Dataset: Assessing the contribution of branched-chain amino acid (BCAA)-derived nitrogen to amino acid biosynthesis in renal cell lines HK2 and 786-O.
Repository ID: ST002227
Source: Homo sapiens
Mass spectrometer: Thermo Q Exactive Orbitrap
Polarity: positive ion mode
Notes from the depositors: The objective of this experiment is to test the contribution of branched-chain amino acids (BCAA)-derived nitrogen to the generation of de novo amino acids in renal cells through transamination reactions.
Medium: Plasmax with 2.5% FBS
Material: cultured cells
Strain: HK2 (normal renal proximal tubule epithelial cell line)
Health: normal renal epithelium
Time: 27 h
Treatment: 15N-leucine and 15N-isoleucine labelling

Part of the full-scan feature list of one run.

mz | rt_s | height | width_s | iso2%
139.050 | 331 | 1.0e5 | 20 | -
103.086 | 331 | 1.0e5 | 26 | -
100.112 | 332 | 1.1e6 | 33 | -
88.075 | 332 | 6.4e5 | 26 | -
256.165 | 332 | 2.0e5 | 86 | -
180.044 | 332 | 1.4e5 | 70 | -
102.074 | 332 | 9.7e4 | 59 | -
89.059 | 332 | 9.0e4 | 40 | -
190.049 | 334 | 1.6e5 | 86 | -
254.993 | 335 | 1.1e5 | 54 | -
277.198 | 335 | 1.1e5 | 77 | -
239.148 | 336 | 1.7e5 | 63 | -
112.120 | 336 | 1.3e5 | 75 | -
125.130 | 337 | 7.4e5 | 6 | -
127.086 | 337 | 1.7e5 | 87 | -
247.165 | 337 | 1.5e5 | 99 | -
236.112 | 337 | 1.5e5 | 75 | -
212.062 | 337 | 1.0e5 | 26 | -
155.117 | 337 | 1.0e5 | 67 | -
119.089 | 339 | 1.1e6 | 10 | -
202.042 | 339 | 1.1e5 | 14 | -
99.055 | 340 | 2.2e5 | 88 | -
151.032 | 340 | 1.5e5 | 92 | -
180.159 | 340 | 1.4e5 | 72 | -
139.050 | 340 | 1.0e5 | 10 | -
199.180 | 340 | 9.7e4 | 13 | -
166.107 | 341 | 7.1e5 | 18 | -
98.984 | 341 | 6.4e5 | 18 | -
139.017 | 341 | 4.7e5 | 90 | -
173.091 | 341 | 4.2e5 | 54 | -
156.138 | 341 | 3.8e5 | 112 | -
232.190 | 341 | 3.4e5 | 34 | -
257.073 | 341 | 3.1e5 | 15 | -
203.138 | 341 | 2.0e5 | 32 | -
129.146 | 341 | 1.8e5 | 13 | -
234.133 | 341 | 1.6e5 | 95 | -
210.092 | 341 | 1.4e5 | 14 | -
406.221 | 341 | 9.1e4 | 15 | -
235.153 | 341 | 9.1e4 | 40 | -
211.169 | 341 | 8.9e4 | 9 | -
212.084 | 343 | 2.9e5 | 20 | -
228.122 | 343 | 1.7e5 | 23 | -
225.122 | 343 | 9.3e4 | 72 | -
126.131 | 344 | 5.1e5 | 14 | -
162.049 | 344 | 1.5e5 | 20 | -
388.225 | 344 | 1.2e5 | 47 | -
88.075 | 345 | 6.2e5 | 10 | -
188.054 | 345 | 2.6e5 | 19 | -
193.133 | 345 | 1.8e5 | 64 | -
118.081 | 345 | 1.8e5 | 13 | -
446.082 | 345 | 1.7e5 | 22 | -
118.090 | 345 | 1.7e5 | 24 | -
126.175 | 345 | 1.4e5 | 18 | -
404.299 | 345 | 1.4e5 | 24 | -
118.099 | 345 | 1.2e5 | 22 | -
126.144 | 345 | 1.1e5 | 24 | -
456.130 | 345 | 1.1e5 | 23 | -
122.060 | 345 | 1.0e5 | 13 | -
126.127 | 345 | 1.0e5 | 17 | -
183.101 | 345 | 9.4e4 | 10 | -
195.087 | 346 | 5.8e5 | 71 | -
454.132 | 346 | 3.8e5 | 19 | -
194.117 | 346 | 3.8e5 | 96 | -
127.133 | 346 | 3.1e5 | 22 | -
212.103 | 346 | 2.5e5 | 32 | -
444.085 | 346 | 2.1e5 | 18 | -
260.221 | 346 | 2.0e5 | 43 | -
302.146 | 346 | 1.5e5 | 46 | -
139.086 | 346 | 1.1e5 | 44 | -
141.090 | 346 | 9.4e4 | 81 | -
483.406 | 346 | 9.4e4 | 56 | -
126.132 | 348 | 4.5e5 | 11 | -
159.112 | 348 | 4.3e5 | 23 | -
452.136 | 348 | 3.7e5 | 23 | -
170.099 | 348 | 2.8e5 | 20 | -
412.349 | 348 | 2.0e5 | 22 | -
251.174 | 348 | 1.7e5 | 52 | -
237.169 | 348 | 1.2e5 | 77 | -
540.445 | 348 | 1.2e5 | 85 | -
337.223 | 348 | 1.1e5 | 20 | -
245.149 | 348 | 1.0e5 | 17 | -
117.091 | 348 | 9.3e4 | 10 | -
261.120 | 349 | 1.1e6 | 147 | -
356.216 | 349 | 6.8e5 | 19 | -
196.080 | 349 | 3.7e5 | 73 | -
117.067 | 349 | 3.1e5 | 5 | -
289.255 | 349 | 1.9e5 | 29 | -
126.175 | 349 | 1.9e5 | 14 | -
336.309 | 349 | 1.4e5 | 24 | -
126.096 | 349 | 1.2e5 | 14 | -
98.984 | 350 | 5.9e5 | 26 | -
166.072 | 350 | 3.2e5 | 22 | -
306.180 | 350 | 2.3e5 | 35 | -
298.095 | 350 | 2.2e5 | 32 | -
103.124 | 350 | 1.8e5 | 20 | -
224.127 | 350 | 1.2e5 | 17 | -
137.079 | 350 | 9.5e4 | 21 | -
189.123 | 350 | 9.0e4 | 9 | -
316.283 | 351 | 3.1e5 | 47 | -
383.216 | 351 | 1.1e5 | 74 | -
